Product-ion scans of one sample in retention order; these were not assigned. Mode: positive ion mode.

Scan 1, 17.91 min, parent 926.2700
BEGIN PEAKS
(891.2100, 100)
(431.1039, 54)
(429.1145, 45)
(430.1500, 32)
(355.1356, 30)
(357.0902, 21)
(371.1147, 16)
(356.1562, 14)
(373.1142, 13)
(372.1764, 12)
(447.1989, 11)
(341.0737, 10)
(503.2493, 9)
(359.1256, 8)
(653.2508, 8)
(266.9445, 7)
(342.0729, 7)
(281.0867, 6)
(445.0485, 6)
(505.1619, 6)
(285.9650, 6)
(889.7649, 6)
(652.5162, 5)
(282.0274, 5)
(521.1644, 5)
(446.2566, 5)
(283.2122, 4)
(325.0341, 3)
END PEAKS

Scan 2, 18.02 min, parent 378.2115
BEGIN PEAKS
(360.3807, 100)
(123.1284, 69)
(359.3837, 56)
(361.2917, 52)
(115.1531, 51)
(111.1413, 46)
(97.1234, 44)
(248.2127, 39)
(113.1379, 39)
(157.0879, 38)
(95.1004, 31)
(318.2277, 29)
(343.3732, 24)
(141.1623, 23)
(342.3810, 19)
(327.3074, 19)
(109.1380, 17)
(332.0963, 16)
(101.1327, 16)
(235.2366, 15)
(85.1041, 15)
(223.1931, 13)
(320.2675, 13)
(322.1544, 13)
(275.2632, 12)
(193.0410, 11)
(319.3890, 11)
(349.4246, 11)
END PEAKS

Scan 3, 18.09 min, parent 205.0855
BEGIN PEAKS
(148.9928, 100)
(187.1170, 24)
(163.2088, 18)
(159.1565, 13)
(147.1722, 10)
(163.9966, 6)
(145.1808, 6)
(161.1474, 6)
(135.1347, 4)
(107.1051, 4)
(119.0708, 3)
END PEAKS

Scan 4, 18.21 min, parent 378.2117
BEGIN PEAKS
(360.3323, 100)
(99.1030, 51)
(115.1180, 47)
(318.2321, 44)
(361.2021, 42)
(97.0910, 36)
(157.0282, 33)
(123.1653, 33)
(248.2025, 28)
(101.1303, 25)
(109.1113, 23)
(141.0809, 20)
(343.2316, 19)
(113.0531, 17)
(127.1572, 17)
(131.0960, 15)
(231.1864, 15)
(191.1161, 14)
(320.2354, 13)
(196.0310, 12)
(247.1322, 12)
(333.4035, 12)
(319.1774, 10)
(159.0912, 10)
(155.1559, 9)
(125.1089, 8)
(169.0490, 8)
(85.1021, 7)
END PEAKS

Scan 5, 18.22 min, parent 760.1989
BEGIN PEAKS
(184.0734, 100)
(355.0699, 65)
(185.0770, 33)
(223.0636, 30)
(281.0512, 26)
(299.0617, 25)
(186.0777, 24)
(285.0094, 17)
(225.0430, 11)
(341.0174, 8)
(429.0889, 7)
(359.0282, 7)
(266.9991, 6)
(619.4658, 4)
(371.0990, 4)
(149.0447, 2)
(164.0082, 2)
END PEAKS

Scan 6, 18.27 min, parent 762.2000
BEGIN PEAKS
(355.0700, 100)
(357.0673, 83)
(223.0638, 58)
(281.0514, 53)
(285.0090, 53)
(299.0621, 51)
(356.0709, 50)
(225.0446, 33)
(301.0594, 25)
(283.0488, 24)
(359.0280, 18)
(341.0172, 17)
(282.0515, 16)
(224.0641, 16)
(266.9988, 16)
(300.0614, 15)
(343.0151, 14)
(184.0733, 14)
(287.0050, 13)
(286.0090, 11)
(361.0262, 11)
(431.0901, 10)
(227.0401, 10)
(429.0882, 9)
(149.0443, 6)
(268.9981, 6)
(360.0280, 6)
(226.0445, 5)
END PEAKS

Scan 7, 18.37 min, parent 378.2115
BEGIN PEAKS
(360.3214, 100)
(361.2824, 50)
(99.0423, 45)
(115.1110, 38)
(248.2436, 35)
(123.0635, 28)
(318.2331, 26)
(113.0977, 25)
(359.4287, 23)
(101.1343, 18)
(141.1779, 16)
(343.2037, 16)
(121.0905, 14)
(137.1094, 13)
(95.1318, 13)
(155.1349, 13)
(125.0564, 13)
(157.1676, 12)
(142.1482, 11)
(262.0869, 10)
(247.2554, 9)
(150.9070, 8)
(173.1781, 8)
(233.2397, 6)
(289.1313, 6)
(194.1759, 6)
(231.2167, 6)
(301.2333, 6)
END PEAKS

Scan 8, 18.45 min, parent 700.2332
BEGIN PEAKS
(355.0700, 100)
(281.0511, 28)
(299.0617, 26)
(285.0096, 25)
(359.0287, 24)
(341.0175, 24)
(223.0637, 19)
(225.0430, 9)
(266.9988, 8)
(429.0887, 8)
(149.0446, 8)
(371.1014, 6)
(297.0813, 4)
END PEAKS

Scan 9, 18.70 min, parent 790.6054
BEGIN PEAKS
(184.0735, 100)
(649.5165, 13)
(605.5283, 10)
(673.9086, 7)
(133.0841, 7)
(190.9660, 7)
(180.9004, 7)
(571.4600, 7)
(307.2332, 7)
(518.7341, 6)
(326.0159, 6)
(492.8574, 6)
(95.0098, 6)
(289.0814, 6)
(509.1721, 6)
(122.8763, 6)
(350.1606, 5)
(717.6216, 5)
(100.8554, 5)
END PEAKS

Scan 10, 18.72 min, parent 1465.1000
BEGIN PEAKS
(732.6662, 100)
(733.6053, 62)
(746.6555, 13)
(747.6536, 9)
(915.6772, 5)
(916.7086, 4)
(1406.1366, 3)
END PEAKS

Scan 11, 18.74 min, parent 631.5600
BEGIN PEAKS
(342.2896, 100)
(341.3612, 90)
(343.2696, 12)
(272.2426, 7)
(271.2522, 6)
(346.3025, 2)
(396.3343, 2)
END PEAKS

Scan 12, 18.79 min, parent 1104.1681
BEGIN PEAKS
(1070.1447, 100)
(1054.0901, 87)
(966.0864, 73)
(998.0670, 53)
(982.0252, 40)
(754.6258, 17)
(892.1188, 13)
(1040.2548, 11)
(980.2414, 11)
(1088.2999, 9)
(877.9670, 9)
(965.1533, 9)
(1069.0834, 9)
(996.8613, 8)
(756.7043, 7)
(755.7450, 6)
(952.1767, 5)
(743.5260, 5)
(1044.7236, 4)
(782.7179, 4)
(979.2986, 4)
(974.7356, 4)
(1054.9479, 3)
(967.0040, 3)
(1045.7782, 3)
(1086.6549, 3)
(738.6152, 3)
(976.7452, 3)
END PEAKS

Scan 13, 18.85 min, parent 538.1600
BEGIN PEAKS
(417.0352, 100)
(283.0486, 96)
(149.0450, 95)
(301.0594, 86)
(281.0515, 85)
(299.0620, 84)
(282.0516, 48)
(300.0624, 48)
(346.9740, 28)
(416.0375, 26)
(151.0415, 22)
(361.0257, 18)
(343.0156, 17)
(415.0367, 17)
(167.0554, 15)
(147.0658, 15)
(344.9771, 15)
(221.0848, 14)
(223.0654, 14)
(328.9629, 13)
(150.0439, 12)
(345.9769, 10)
(342.0183, 8)
(360.0295, 8)
(359.0289, 8)
(341.0183, 8)
(225.0583, 8)
(326.9652, 7)
END PEAKS

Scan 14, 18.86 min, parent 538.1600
BEGIN PEAKS
(521.1810, 100)
(505.1431, 52)
(520.1967, 23)
(283.0718, 14)
(281.0846, 11)
(504.1888, 10)
(282.0905, 7)
(301.0570, 5)
(299.0444, 5)
(300.0811, 3)
END PEAKS

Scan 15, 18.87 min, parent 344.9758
BEGIN PEAKS
(327.2838, 100)
(328.1096, 32)
(326.3843, 31)
(302.2368, 28)
(285.1985, 24)
(299.3165, 22)
(197.1990, 18)
(271.2762, 12)
(257.3009, 12)
(193.1684, 10)
(255.2589, 9)
(192.1328, 8)
(283.3466, 8)
(319.0179, 8)
(282.2631, 8)
(252.3093, 8)
(121.1153, 7)
(253.2791, 7)
(151.1559, 7)
(329.1769, 6)
(311.2402, 5)
(243.1462, 5)
(273.2595, 4)
(270.2003, 4)
(303.3523, 4)
(250.2041, 4)
(135.1090, 3)
(183.0976, 3)
END PEAKS

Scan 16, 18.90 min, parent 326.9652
BEGIN PEAKS
(309.2465, 100)
(308.2844, 69)
(133.0389, 55)
(269.2104, 39)
(179.1084, 36)
(283.0335, 30)
(185.0310, 29)
(255.1138, 29)
(285.1079, 26)
(192.2072, 24)
(265.1811, 22)
(239.3039, 21)
(153.1719, 21)
(310.0280, 20)
(151.1587, 19)
(271.3293, 18)
(205.2220, 18)
(183.1063, 17)
(139.1679, 17)
(197.9294, 15)
(267.2983, 15)
(194.0472, 15)
(291.2682, 14)
(213.0921, 14)
(203.1145, 13)
(197.0917, 13)
(299.2154, 12)
(122.1211, 12)
END PEAKS

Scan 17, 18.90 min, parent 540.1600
BEGIN PEAKS
(283.0483, 100)
(301.0589, 94)
(419.0326, 73)
(149.0449, 69)
(151.0416, 51)
(284.0492, 40)
(285.0455, 39)
(303.0562, 38)
(281.0511, 34)
(417.0357, 32)
(282.0518, 30)
(300.0615, 28)
(299.0620, 27)
(302.0593, 26)
(418.0347, 25)
(346.9742, 18)
(348.9721, 17)
(150.0439, 17)
(223.0807, 15)
(361.0268, 14)
(343.0158, 13)
(345.0115, 13)
(167.0559, 12)
(363.0246, 12)
(330.9597, 10)
(225.0595, 10)
(347.9738, 10)
(147.0657, 10)
END PEAKS

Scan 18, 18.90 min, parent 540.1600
BEGIN PEAKS
(523.1683, 100)
(507.1246, 49)
(522.2991, 11)
(283.0477, 11)
(285.0635, 6)
(506.0884, 6)
(301.0727, 5)
(284.0607, 5)
(282.0287, 3)
(281.0659, 3)
(303.0244, 2)
END PEAKS

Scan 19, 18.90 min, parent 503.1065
BEGIN PEAKS
(149.0449, 100)
(281.0513, 76)
(299.0619, 70)
(415.0370, 49)
(344.9767, 43)
(221.0845, 24)
(326.9659, 22)
(341.0178, 20)
(147.0657, 19)
(167.0555, 17)
(359.0288, 17)
(239.0952, 9)
(399.0050, 2)
END PEAKS

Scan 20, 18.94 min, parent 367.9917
BEGIN PEAKS
(349.2989, 100)
(350.3181, 78)
(332.3524, 42)
(323.3056, 34)
(321.3837, 28)
(219.2100, 20)
(194.1715, 17)
(279.2557, 16)
(351.1904, 16)
(326.2162, 16)
(251.2502, 16)
(309.3054, 13)
(269.7653, 13)
(345.2729, 13)
(237.2188, 12)
(161.1723, 11)
(304.3485, 11)
(326.8693, 11)
(193.0905, 10)
(220.2154, 9)
(153.0255, 9)
(123.1096, 9)
(181.1768, 9)
(238.2666, 7)
(239.2758, 7)
(312.3211, 7)
(272.1627, 6)
(97.1349, 6)
END PEAKS

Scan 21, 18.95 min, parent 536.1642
BEGIN PEAKS
(281.0514, 100)
(299.0621, 92)
(415.0372, 59)
(149.0450, 59)
(344.9770, 21)
(341.0181, 15)
(221.0846, 14)
(359.0289, 14)
(223.0639, 12)
(326.9664, 11)
(147.0658, 11)
(167.0556, 10)
(239.0953, 6)
(225.0432, 4)
(355.0700, 3)
(503.1082, 3)
END PEAKS

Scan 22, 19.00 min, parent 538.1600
BEGIN PEAKS
(283.0485, 100)
(417.0351, 99)
(149.0449, 97)
(301.0593, 96)
(281.0512, 85)
(299.0620, 78)
(282.0518, 38)
(300.0622, 36)
(346.9737, 30)
(151.0416, 25)
(343.0159, 21)
(361.0255, 19)
(416.0373, 17)
(221.0849, 16)
(147.0658, 15)
(167.0553, 14)
(223.0664, 14)
(328.9624, 13)
(344.9764, 13)
(150.0440, 11)
(415.0361, 10)
(345.9762, 9)
(341.0169, 7)
(239.0953, 7)
(359.0277, 7)
(342.0181, 7)
(225.0565, 7)
(505.1032, 6)
END PEAKS

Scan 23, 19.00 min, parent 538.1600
BEGIN PEAKS
(521.2230, 100)
(505.1714, 47)
(283.0639, 14)
(281.1101, 9)
(520.3181, 7)
(301.1549, 5)
(282.0410, 4)
(504.3135, 4)
(299.0482, 4)
(300.1141, 2)
END PEAKS

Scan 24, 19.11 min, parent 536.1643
BEGIN PEAKS
(281.0512, 100)
(299.0619, 86)
(149.0449, 57)
(415.0369, 54)
(344.9765, 22)
(341.0179, 16)
(221.0844, 13)
(359.0288, 13)
(223.0636, 12)
(326.9660, 11)
(147.0658, 10)
(167.0555, 9)
(239.0951, 6)
(225.0435, 5)
(355.0697, 4)
(503.1056, 3)
END PEAKS

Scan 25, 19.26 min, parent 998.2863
BEGIN PEAKS
(429.1192, 100)
(963.3174, 96)
(503.1116, 88)
(355.1844, 64)
(281.1533, 43)
(371.2805, 29)
(445.2910, 23)
(341.1616, 22)
(961.7833, 12)
(267.0482, 11)
(299.0876, 11)
(359.0870, 7)
(725.3239, 6)
(268.9515, 6)
(519.2885, 6)
(947.0997, 5)
(325.0240, 5)
(285.0467, 5)
(265.1450, 4)
(651.2231, 3)
(724.1628, 3)
(741.3581, 3)
(415.2077, 3)
(248.9697, 2)
(593.2441, 2)
(295.2450, 2)
END PEAKS

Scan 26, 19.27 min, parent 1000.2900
BEGIN PEAKS
(965.4008, 100)
(429.1262, 76)
(503.2801, 45)
(355.1029, 39)
(505.1868, 30)
(431.1779, 26)
(281.0772, 24)
(504.2197, 24)
(430.2347, 22)
(964.6726, 20)
(357.2079, 19)
(447.0459, 18)
(340.9446, 17)
(356.0767, 16)
(445.2535, 16)
(963.6182, 14)
(371.2333, 13)
(446.1396, 12)
(283.0675, 11)
(267.1277, 11)
(299.1893, 9)
(250.9140, 8)
(268.9947, 8)
(372.0770, 8)
(373.0202, 7)
(415.1035, 7)
(252.1019, 6)
(651.2168, 6)
END PEAKS

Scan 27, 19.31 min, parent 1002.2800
BEGIN PEAKS
(967.2656, 100)
(431.2161, 57)
(966.1239, 35)
(357.1309, 32)
(505.2392, 30)
(430.4351, 25)
(432.2208, 21)
(504.1038, 20)
(356.1353, 19)
(433.2366, 18)
(269.1031, 17)
(359.1691, 17)
(355.1141, 17)
(984.9174, 15)
(371.1498, 14)
(358.0988, 14)
(341.1144, 12)
(342.0579, 11)
(281.1230, 11)
(728.9253, 10)
(418.0847, 10)
(951.4080, 9)
(343.1124, 9)
(429.1458, 9)
(506.4937, 8)
(507.1100, 8)
(282.1266, 8)
(373.1212, 7)
END PEAKS

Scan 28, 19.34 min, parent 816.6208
BEGIN PEAKS
(631.6266, 100)
(758.6636, 64)
(675.5787, 48)
(630.6404, 14)
(629.7316, 8)
(780.7776, 5)
(772.9612, 4)
(798.8108, 4)
(757.5986, 4)
(799.7638, 3)
(633.5941, 3)
(773.6156, 3)
(781.9773, 3)
(760.4495, 2)
(594.8834, 2)
END PEAKS

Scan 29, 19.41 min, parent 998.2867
BEGIN PEAKS
(963.4564, 100)
(503.1517, 85)
(429.1635, 79)
(355.1735, 78)
(371.2310, 34)
(281.0649, 27)
(445.2280, 26)
(962.8340, 19)
(962.2307, 18)
(341.0438, 16)
(299.0872, 10)
(369.2745, 8)
(725.3115, 7)
(519.2844, 7)
(359.0633, 6)
(249.0455, 6)
(325.0964, 6)
(947.1994, 6)
(285.0887, 6)
(267.0219, 5)
(961.4573, 4)
(938.0007, 4)
(741.6970, 4)
(609.6679, 4)
(741.0637, 4)
(269.0393, 4)
(980.7988, 4)
(272.1078, 3)
END PEAKS

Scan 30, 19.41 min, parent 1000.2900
BEGIN PEAKS
(965.4227, 100)
(355.0991, 65)
(505.2792, 56)
(431.1997, 55)
(503.2604, 52)
(429.0940, 46)
(356.1047, 41)
(281.2075, 30)
(430.1654, 29)
(341.1567, 20)
(504.1525, 20)
(357.1262, 19)
(447.2581, 18)
(445.2729, 17)
(964.2820, 17)
(342.2261, 17)
(327.1414, 17)
(520.2731, 15)
(371.1263, 15)
(446.2731, 14)
(299.0549, 13)
(502.4448, 13)
(519.3813, 12)
(983.0300, 11)
(359.0632, 11)
(812.6393, 7)
(249.0768, 7)
(325.1615, 7)
END PEAKS

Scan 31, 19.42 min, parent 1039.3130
BEGIN PEAKS
(979.8910, 100)
(1022.0163, 86)
(978.3897, 81)
(780.7149, 81)
(1021.0211, 76)
(593.3337, 53)
(648.1082, 44)
(995.1230, 41)
(806.4975, 41)
(857.8057, 40)
(837.7905, 34)
(351.2960, 33)
(701.1205, 31)
(391.6837, 30)
(337.3519, 30)
(700.1783, 29)
(925.7616, 28)
(734.1400, 26)
(446.1497, 26)
(779.6806, 26)
(912.8149, 25)
(909.5253, 24)
(441.3218, 24)
(309.1865, 23)
(505.5917, 22)
(836.5637, 22)
(993.3676, 22)
(899.1065, 21)
END PEAKS

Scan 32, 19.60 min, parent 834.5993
BEGIN PEAKS
(184.0524, 100)
(775.6212, 18)
(747.5461, 12)
(649.5984, 12)
(774.4658, 5)
END PEAKS

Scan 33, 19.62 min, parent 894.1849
BEGIN PEAKS
(668.9563, 100)
(149.0449, 79)
(594.9376, 60)
(534.9705, 47)
(460.9508, 28)
(221.0850, 27)
(400.9854, 16)
(281.0517, 15)
(147.0657, 14)
(299.0620, 14)
(225.0436, 14)
(239.0948, 13)
(167.0562, 10)
(359.0243, 8)
(344.9717, 7)
(608.9897, 6)
(326.9707, 6)
(285.0078, 6)
(465.7081, 6)
(652.9247, 5)
(341.0201, 5)
(101.0979, 5)
(380.1962, 5)
(233.7308, 5)
(223.0178, 5)
(717.9677, 4)
(530.3186, 4)
(151.0971, 4)
END PEAKS

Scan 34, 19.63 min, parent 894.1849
BEGIN PEAKS
(859.1841, 100)
(845.1285, 40)
(877.1792, 36)
(757.0781, 15)
(861.2087, 11)
(771.1288, 6)
(857.9948, 5)
(683.0754, 5)
(669.0290, 3)
(860.3451, 2)
END PEAKS

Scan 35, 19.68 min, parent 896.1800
BEGIN PEAKS
(861.2590, 100)
(879.1786, 73)
(847.2084, 45)
(773.2509, 31)
(789.2350, 24)
(759.2878, 12)
(863.1993, 10)
(810.7966, 6)
(877.5893, 5)
(758.4291, 4)
(685.1232, 4)
(859.5636, 4)
(788.3178, 4)
(671.1039, 4)
(787.2787, 4)
(880.3865, 3)
(811.7657, 3)
(625.2806, 3)
(861.9465, 3)
(772.3314, 2)
END PEAKS

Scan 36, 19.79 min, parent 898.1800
BEGIN PEAKS
(881.1246, 100)
(775.2006, 56)
(791.2192, 41)
(880.0913, 31)
(849.2910, 25)
(863.2989, 20)
(790.2518, 20)
(774.4724, 14)
(789.0480, 11)
(881.8159, 10)
(865.2587, 9)
(761.2376, 7)
(830.6525, 6)
(838.6943, 5)
(839.6959, 5)
(879.1624, 5)
(811.5726, 5)
(837.7141, 4)
(771.0987, 4)
(551.2629, 4)
(614.3681, 4)
(478.5432, 3)
(760.3892, 3)
(773.1818, 3)
(780.7578, 3)
(687.0862, 3)
(797.9850, 3)
(768.6327, 3)
END PEAKS

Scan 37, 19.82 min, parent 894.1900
BEGIN PEAKS
(877.0705, 100)
(771.1105, 73)
(787.1763, 60)
(859.2809, 13)
(845.1996, 13)
(786.5554, 10)
(875.6900, 9)
(808.7732, 8)
(861.0866, 5)
(833.6373, 5)
(878.2313, 4)
(757.1586, 4)
(708.8611, 4)
(683.1805, 3)
(807.8489, 3)
(789.2384, 3)
(637.3839, 3)
(638.4240, 3)
(478.4239, 2)
(772.2834, 2)
(809.8064, 2)
(834.7542, 2)
END PEAKS

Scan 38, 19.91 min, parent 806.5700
BEGIN PEAKS
(623.5017, 100)
(747.4938, 54)
(146.9819, 38)
(806.5677, 29)
(601.5196, 23)
(491.2538, 3)
END PEAKS

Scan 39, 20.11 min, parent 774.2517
BEGIN PEAKS
(184.0704, 100)
(371.0952, 93)
(445.1459, 90)
(355.0700, 67)
(429.0953, 48)
(649.6389, 30)
(519.1594, 26)
(281.0859, 24)
(341.0446, 21)
(390.2749, 19)
(297.0328, 18)
(185.0417, 16)
(650.6453, 15)
(503.1310, 10)
(299.0585, 9)
(267.0056, 8)
(285.0482, 7)
(359.0567, 7)
(385.2919, 6)
(223.0737, 5)
(756.7059, 5)
(593.2317, 4)
(355.8098, 3)
(755.7968, 2)
(269.0384, 2)
END PEAKS

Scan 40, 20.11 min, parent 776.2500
BEGIN PEAKS
(355.0702, 100)
(184.0734, 94)
(357.0676, 71)
(356.0704, 49)
(635.5011, 42)
(285.0101, 37)
(281.0516, 30)
(185.0765, 28)
(341.0188, 27)
(299.0622, 22)
(223.0643, 22)
(287.0065, 21)
(343.0162, 20)
(186.0774, 19)
(359.0288, 18)
(266.9986, 16)
(361.0259, 16)
(164.0083, 15)
(342.0176, 14)
(301.0594, 12)
(149.0454, 12)
(613.5197, 11)
(286.0108, 11)
(360.0280, 11)
(283.0483, 10)
(225.0447, 10)
(429.0910, 8)
(386.2779, 8)
END PEAKS

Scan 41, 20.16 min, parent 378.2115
BEGIN PEAKS
(360.3769, 100)
(99.0435, 58)
(359.2741, 52)
(361.3091, 49)
(115.0688, 40)
(248.1548, 38)
(97.1301, 34)
(113.1485, 29)
(141.1493, 29)
(157.0364, 27)
(142.1034, 21)
(111.1523, 19)
(318.3243, 16)
(320.3725, 15)
(343.3973, 12)
(287.2396, 12)
(342.7271, 10)
(231.2008, 10)
(319.3632, 10)
(125.1243, 10)
(195.1728, 9)
(139.1402, 9)
(152.1297, 9)
(332.2128, 8)
(263.2533, 8)
(159.1317, 7)
(227.1918, 7)
(179.2104, 7)
END PEAKS

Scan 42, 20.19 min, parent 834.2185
BEGIN PEAKS
(184.0733, 100)
(650.5198, 29)
(146.9818, 27)
(628.5378, 10)
(649.5135, 5)
(651.5229, 5)
(774.5134, 4)
(207.9980, 4)
(125.0001, 3)
(627.5307, 2)
END PEAKS

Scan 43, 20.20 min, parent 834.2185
BEGIN PEAKS
(774.6050, 100)
(775.5945, 28)
(184.0156, 24)
(650.5812, 18)
(817.2902, 11)
(773.6078, 11)
(649.6114, 9)
(747.5492, 7)
(651.6093, 6)
(711.2540, 3)
(815.8534, 3)
(816.6875, 3)
(627.6655, 2)
END PEAKS

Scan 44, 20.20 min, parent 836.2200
BEGIN PEAKS
(184.0594, 100)
(651.7044, 80)
(819.2365, 77)
(776.6648, 36)
(749.6506, 25)
(748.6143, 18)
(629.8223, 15)
(650.7587, 15)
(208.0411, 14)
(817.9822, 13)
(777.7779, 12)
(185.1089, 12)
(775.7150, 11)
(787.2919, 10)
(729.2327, 9)
(713.3114, 8)
(803.2871, 7)
(738.8199, 6)
(801.4304, 6)
(699.1882, 6)
(652.8251, 5)
(628.6620, 4)
(712.0310, 4)
(478.4814, 3)
(633.7227, 3)
(800.4061, 3)
(528.5323, 3)
(737.7996, 3)
END PEAKS

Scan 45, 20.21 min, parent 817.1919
BEGIN PEAKS
(711.1689, 100)
(757.6520, 35)
(631.6684, 33)
(623.1011, 33)
(799.1022, 32)
(727.0995, 30)
(697.1454, 27)
(785.1917, 24)
(773.6743, 13)
(758.6981, 12)
(675.6152, 9)
(535.0484, 8)
(609.0318, 8)
(549.0415, 6)
(489.1126, 5)
(800.9777, 5)
(221.1462, 5)
(728.9066, 4)
(630.6174, 4)
(475.0538, 4)
(629.6237, 4)
(799.8584, 3)
(594.9843, 3)
(415.0253, 3)
(687.5599, 3)
(563.0777, 3)
(676.7570, 3)
(341.2631, 2)
END PEAKS

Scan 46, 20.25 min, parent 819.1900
BEGIN PEAKS
(713.2294, 100)
(759.6365, 95)
(677.7225, 45)
(801.2755, 36)
(760.6561, 33)
(729.2235, 33)
(625.1794, 31)
(787.3255, 27)
(699.2512, 26)
(678.6904, 23)
(635.6191, 20)
(712.3209, 15)
(803.3239, 10)
(636.6601, 9)
(728.2172, 8)
(624.2413, 8)
(711.3191, 6)
(623.1058, 5)
(491.1717, 5)
(551.2957, 5)
(611.1703, 5)
(786.2089, 5)
(550.2386, 4)
(610.0663, 4)
(537.0583, 4)
(221.1796, 3)
(535.1314, 3)
(698.2020, 3)
END PEAKS

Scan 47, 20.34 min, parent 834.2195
BEGIN PEAKS
(184.0734, 100)
(650.5203, 29)
(146.9818, 25)
(628.5378, 9)
(649.5162, 6)
(651.5239, 5)
(124.9997, 3)
(774.5136, 3)
(207.9979, 2)
(627.5321, 2)
END PEAKS

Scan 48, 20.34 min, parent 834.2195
BEGIN PEAKS
(774.6562, 100)
(775.6336, 28)
(184.0719, 25)
(650.6260, 21)
(773.6609, 10)
(817.2322, 10)
(649.6481, 7)
(711.1759, 4)
(651.6194, 4)
(505.1689, 3)
(743.1255, 3)
(747.6854, 3)
(785.3378, 2)
(697.1950, 2)
END PEAKS

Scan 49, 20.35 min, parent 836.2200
BEGIN PEAKS
(184.0637, 100)
(651.6508, 27)
(776.7905, 11)
(777.6598, 10)
(819.0760, 9)
(185.1100, 8)
(629.6927, 6)
(749.7350, 5)
(775.9161, 5)
(713.4236, 4)
(208.0694, 4)
(650.7181, 4)
(729.5052, 3)
(748.6405, 3)
(817.8052, 3)
(652.6713, 3)
(478.4578, 2)
(787.3164, 2)
END PEAKS

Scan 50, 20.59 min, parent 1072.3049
BEGIN PEAKS
(1037.2725, 100)
(355.1044, 93)
(429.0850, 64)
(503.1209, 56)
(281.0512, 28)
(341.0839, 25)
(371.1101, 24)
(445.2236, 23)
(1035.9037, 17)
(267.1162, 12)
(577.1513, 10)
(299.1194, 10)
(519.1873, 8)
(284.9876, 8)
(324.9950, 8)
(358.9694, 7)
(269.0679, 6)
(250.9776, 5)
(264.9850, 4)
(415.2028, 4)
(369.1340, 3)
(799.4500, 3)
(295.1308, 3)
(593.0916, 3)
(815.3150, 3)
END PEAKS

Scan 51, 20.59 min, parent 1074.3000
BEGIN PEAKS
(1039.3568, 100)
(355.1545, 85)
(429.1650, 59)
(357.1001, 51)
(356.1273, 45)
(1038.7048, 38)
(431.1614, 37)
(503.2150, 33)
(504.1509, 27)
(281.1378, 26)
(505.1259, 26)
(430.2074, 23)
(371.1212, 23)
(445.1945, 20)
(579.1234, 17)
(341.0433, 16)
(282.1595, 12)
(373.0742, 12)
(447.1817, 11)
(801.2286, 11)
(325.0364, 11)
(1037.7672, 10)
(283.1820, 9)
(343.0684, 9)
(267.0565, 8)
(1023.4120, 8)
(342.1548, 8)
(299.0144, 8)
END PEAKS

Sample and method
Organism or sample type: Homo sapiens
Instrument: LTQ Orbitrap Velos
Extract: chloroform/methanol lipid phase (MPLEx)
Treatment: mock infection (no virus)
Time: 0 h
Material: hepatocarcinoma cell line cells
Method: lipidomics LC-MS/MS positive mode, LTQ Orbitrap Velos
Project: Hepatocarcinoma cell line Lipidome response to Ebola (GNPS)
